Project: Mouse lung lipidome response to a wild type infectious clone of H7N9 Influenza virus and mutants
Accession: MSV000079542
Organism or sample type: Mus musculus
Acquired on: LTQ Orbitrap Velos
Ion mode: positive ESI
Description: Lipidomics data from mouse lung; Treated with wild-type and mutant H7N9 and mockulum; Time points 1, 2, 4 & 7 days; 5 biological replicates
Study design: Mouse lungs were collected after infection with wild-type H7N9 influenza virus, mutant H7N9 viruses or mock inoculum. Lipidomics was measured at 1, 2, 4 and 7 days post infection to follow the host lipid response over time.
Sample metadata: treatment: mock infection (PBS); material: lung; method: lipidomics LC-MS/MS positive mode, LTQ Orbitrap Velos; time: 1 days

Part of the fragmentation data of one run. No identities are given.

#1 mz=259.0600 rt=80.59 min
Ion m/z	height (%)
242.200	20.7
241.138	100.0
231.223	11.8
217.118	35.9
201.139	14.9
199.122	31.0
185.193	5.3
175.112	12.3
163.198	9.3
157.009	10.7
151.096	6.7
149.119	6.5
125.086	4.5
109.062	10.3

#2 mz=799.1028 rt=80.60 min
Ion m/z	height (%)
739.557	7.4
621.528	5.0
479.040	4.5
464.922	4.3
429.064	42.4
427.061	6.3
426.391	4.3
423.907	5.0
314.925	10.1
282.014	5.2
184.073	100.0
100.112	14.3
94.958	4.8

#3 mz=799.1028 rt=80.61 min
Ion m/z	height (%)
782.844	10.5
781.817	100.0
780.797	72.2
763.768	16.0
755.686	15.5
740.761	37.8
739.726	92.8
739.049	17.4
723.738	12.9
669.572	12.8
657.621	12.2
605.283	10.0
429.184	20.5
184.073	25.4

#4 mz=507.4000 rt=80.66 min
Ion m/z	height (%)
490.331	20.2
489.434	100.0
471.509	18.3
462.378	95.2
461.402	17.3
451.171	4.0
450.080	16.6
449.385	14.0
448.314	13.0
447.227	20.5
433.332	7.5
419.351	5.8
393.457	3.6
377.339	5.5

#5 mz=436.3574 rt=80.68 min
Ion m/z	height (%)
419.384	14.4
418.363	28.2
417.409	5.2
401.182	3.1
400.448	4.4
391.301	100.0
378.276	6.8
376.345	5.5
325.015	8.4
324.046	5.0
323.020	7.8
100.070	73.1

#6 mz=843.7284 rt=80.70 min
Ion m/z	height (%)
827.768	5.7
826.668	41.4
809.815	3.9
808.710	3.0
786.751	6.8
784.659	6.5
782.998	3.3
703.708	3.8
659.766	7.0
573.585	3.9
393.087	6.2
185.077	4.9
184.001	100.0

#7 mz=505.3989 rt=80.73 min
Ion m/z	height (%)
488.324	28.6
487.422	100.0
486.512	7.7
470.375	8.4
469.380	13.0
460.471	12.6
446.984	17.2
446.257	6.9
445.327	21.2
431.372	9.9
345.049	6.0
283.108	6.5
281.051	8.1
123.154	7.5

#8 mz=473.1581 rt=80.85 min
Ion m/z	height (%)
417.219	14.6
361.156	10.2
341.156	3.0
267.120	4.0
255.119	3.8
237.083	34.4
209.079	3.2
195.036	100.0
123.042	3.6
116.968	18.7
103.075	11.0
100.112	4.7

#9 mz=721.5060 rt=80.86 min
Ion m/z	height (%)
580.038	4.5
486.107	4.1
477.061	4.5
439.151	5.4
437.024	5.5
283.931	4.4
185.076	12.3
184.073	100.0
102.091	3.9
100.112	7.4

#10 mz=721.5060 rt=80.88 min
Ion m/z	height (%)
704.536	19.2
703.664	100.0
702.961	35.9
685.570	16.1
664.601	21.8
663.478	21.5
661.335	82.3
647.383	15.0
591.528	26.3
575.356	16.8
561.571	15.2
469.400	20.9
423.215	14.6
184.019	39.7

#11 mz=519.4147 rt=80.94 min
Ion m/z	height (%)
503.092	8.7
502.316	22.5
501.466	100.0
500.544	11.8
483.582	10.6
461.305	17.6
459.443	20.3
457.533	9.4
445.393	13.7
443.131	7.6
431.284	8.6
313.191	7.3
255.182	8.3
195.123	9.2

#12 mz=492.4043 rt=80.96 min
Ion m/z	height (%)
475.375	16.0
448.331	100.0
447.397	13.4
433.307	3.9

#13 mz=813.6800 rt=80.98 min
Ion m/z	height (%)
796.777	3.5
795.782	33.3
794.759	3.2
754.766	4.3
753.601	5.7
628.615	15.5
183.987	100.0

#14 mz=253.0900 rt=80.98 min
Ion m/z	height (%)
235.166	3.4
211.030	18.0
195.100	3.6
195.036	7.1
168.984	100.0
150.973	4.8
149.132	3.4
132.963	19.8
126.937	14.5
123.081	3.7
116.968	6.2
109.101	3.1
108.926	63.7
100.112	6.1

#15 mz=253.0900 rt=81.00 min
Ion m/z	height (%)
236.104	3.8
235.180	52.6
217.175	17.5
211.002	100.0
207.212	4.7
195.051	24.5
193.075	18.9
179.089	3.5
177.104	3.5
168.979	8.5
165.146	3.6
151.162	3.2
123.049	6.2
59.087	10.7

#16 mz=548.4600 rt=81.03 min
Ion m/z	height (%)
515.182	3.5
465.187	4.4
458.386	3.6
452.148	3.3
315.910	3.8
311.136	4.0
305.138	6.6
299.063	3.4
283.075	3.7
232.083	3.4
161.005	3.4
123.115	3.7
101.115	14.6
100.112	100.0

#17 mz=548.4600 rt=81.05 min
Ion m/z	height (%)
539.807	7.5
532.282	8.0
531.378	56.9
530.417	100.0
513.416	9.0
490.544	15.3
488.562	9.1
487.902	9.4
485.286	7.3
475.498	11.4
449.356	46.5
448.496	15.7
418.280	7.7
305.028	13.4

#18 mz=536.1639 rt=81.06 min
Ion m/z	height (%)
417.859	4.8
415.036	44.2
359.028	15.0
344.976	23.2
341.018	10.9
326.965	7.8
299.062	100.0
281.051	80.6
239.095	6.2
223.063	10.9
221.084	13.2
167.055	10.5
149.045	55.7
100.112	6.8

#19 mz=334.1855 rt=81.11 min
Ion m/z	height (%)
317.120	100.0
316.190	97.6
271.210	15.4
257.121	20.9
171.034	45.8
169.036	23.9
167.081	23.6
155.075	15.6
123.094	23.0
115.122	26.3
113.028	40.2
111.041	16.2
101.137	57.0
97.098	43.8

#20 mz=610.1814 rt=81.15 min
Ion m/z	height (%)
418.994	14.2
415.037	7.8
400.983	26.3
355.069	90.3
344.975	14.0
299.061	41.6
285.009	100.0
283.263	22.3
281.051	34.3
266.998	17.3
239.095	23.2
221.084	57.9
167.055	8.8
149.045	46.1

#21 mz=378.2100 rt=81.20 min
Ion m/z	height (%)
361.275	56.3
360.223	100.0
359.331	11.6
343.233	9.6
321.318	12.0
320.099	9.2
319.147	15.4
318.040	14.0
248.192	12.1
122.998	14.7
115.082	9.1
113.079	9.7
100.095	12.9
99.077	9.8

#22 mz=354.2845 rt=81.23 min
Ion m/z	height (%)
337.197	31.9
336.367	7.7
175.035	71.7
103.046	100.0

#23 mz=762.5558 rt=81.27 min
Ion m/z	height (%)
607.390	10.8
551.327	14.7
495.265	8.3
185.077	3.0
184.073	71.8
100.112	100.0

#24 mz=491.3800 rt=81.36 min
Ion m/z	height (%)
482.936	10.5
474.402	14.6
473.397	100.0
455.286	9.1
449.944	12.9
447.417	6.6
435.293	10.7
433.424	15.6
431.319	18.4
417.423	5.9
403.141	11.0
392.300	8.3
333.195	4.3
255.267	4.2

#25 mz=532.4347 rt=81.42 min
Ion m/z	height (%)
515.345	100.0
514.432	56.2
497.351	8.5
488.298	4.4
475.297	5.0
474.300	11.7
472.366	11.9
469.243	5.0
458.353	4.0
444.436	5.3
433.281	36.7
420.267	4.4
402.480	5.7
123.062	5.4

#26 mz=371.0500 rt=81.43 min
Ion m/z	height (%)
371.054	5.7
353.044	4.6
329.007	10.9
310.997	10.2
268.949	8.4
195.036	100.0
116.968	14.3

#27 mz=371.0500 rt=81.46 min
Ion m/z	height (%)
355.044	86.5
354.181	7.8
353.120	38.4
352.239	7.8
328.985	100.0
311.040	12.7
294.917	9.1
268.205	8.2
259.115	61.4
255.130	5.5
241.098	21.9
194.975	24.8
146.981	15.9
128.987	16.3

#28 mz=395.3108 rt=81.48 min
Ion m/z	height (%)
378.225	14.1
377.251	100.0
359.269	20.8
353.279	6.3
349.188	10.7
337.266	12.1
335.173	21.4
321.204	6.9
307.238	13.1
165.158	6.7
151.136	10.7
125.048	8.8
123.061	9.2
109.068	8.7

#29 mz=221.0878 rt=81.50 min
Ion m/z	height (%)
221.088	100.0
179.041	14.1
161.030	44.4
132.999	3.9
118.984	59.7
116.968	4.3
104.968	6.7
102.952	2.5

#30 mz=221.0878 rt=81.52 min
Ion m/z	height (%)
204.155	10.4
203.076	100.0
193.243	13.0
179.019	16.8
177.165	9.3
175.114	16.0
165.055	20.6
163.095	20.7
162.048	3.8
161.097	36.4
149.032	4.1
137.091	6.6
133.082	5.4
123.058	10.2
